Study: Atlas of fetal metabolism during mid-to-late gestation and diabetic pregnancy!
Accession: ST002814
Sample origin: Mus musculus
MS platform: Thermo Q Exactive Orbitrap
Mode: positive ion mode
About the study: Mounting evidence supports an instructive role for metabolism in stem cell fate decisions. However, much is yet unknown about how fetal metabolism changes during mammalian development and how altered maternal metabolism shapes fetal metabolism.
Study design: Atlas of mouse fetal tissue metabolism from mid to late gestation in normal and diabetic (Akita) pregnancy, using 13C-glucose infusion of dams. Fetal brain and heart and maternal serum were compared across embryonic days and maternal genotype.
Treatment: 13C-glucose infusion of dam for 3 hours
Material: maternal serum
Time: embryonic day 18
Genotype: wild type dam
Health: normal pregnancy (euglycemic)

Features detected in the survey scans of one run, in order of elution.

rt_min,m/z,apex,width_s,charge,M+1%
24.63,468.387,3.5e3,46,-,-
24.63,192.138,3.3e3,64,-,-
24.63,269.210,3.2e3,24,-,-
24.63,188.091,3.1e3,25,-,-
24.68,230.210,3.5e3,61,-,-
24.75,91.054,4.8e3,50,-,-
24.75,225.183,3.3e3,18,-,-
24.81,258.278,5.1e3,100,-,-
24.81,495.932,4.1e3,118,-,-
24.81,200.236,4.1e3,39,-,-
24.81,140.070,4.0e3,104,-,-
24.81,265.165,3.4e3,71,-,-
24.81,199.132,3.3e3,50,-,-
24.86,171.120,5.6e3,61,-,-
24.93,212.177,2.4e4,36,-,-
24.93,89.071,3.6e3,54,-,-
24.93,208.162,3.6e3,125,-,-
24.93,230.117,3.4e3,18,-,-
24.98,500.887,4.7e3,158,-,-
25.05,152.070,3.9e3,117,-,-
25.05,113.060,3.8e3,143,-,-
25.05,288.194,3.5e3,54,-,-
25.05,205.108,3.4e3,47,-,-
25.16,212.130,7.1e3,25,-,-
25.16,139.086,3.5e3,50,-,-
25.23,230.247,4.5e4,61,1,14
25.23,212.010,1.9e4,32,-,-
25.23,171.119,5.6e3,29,-,-
25.28,194.153,5.3e3,126,-,-
25.28,245.210,3.8e3,40,-,-
25.35,212.174,2.5e4,54,-,-
25.35,304.298,9.7e3,68,-,-
25.35,212.115,8.0e3,121,-,-
25.35,452.392,3.3e3,25,-,-
25.40,150.075,3.9e3,47,-,-
25.40,167.081,3.8e3,68,-,-
25.40,191.127,3.3e3,18,-,-
25.53,171.137,2.2e4,25,-,-
25.53,145.985,3.6e3,36,-,-
25.59,154.122,4.2e3,79,-,-
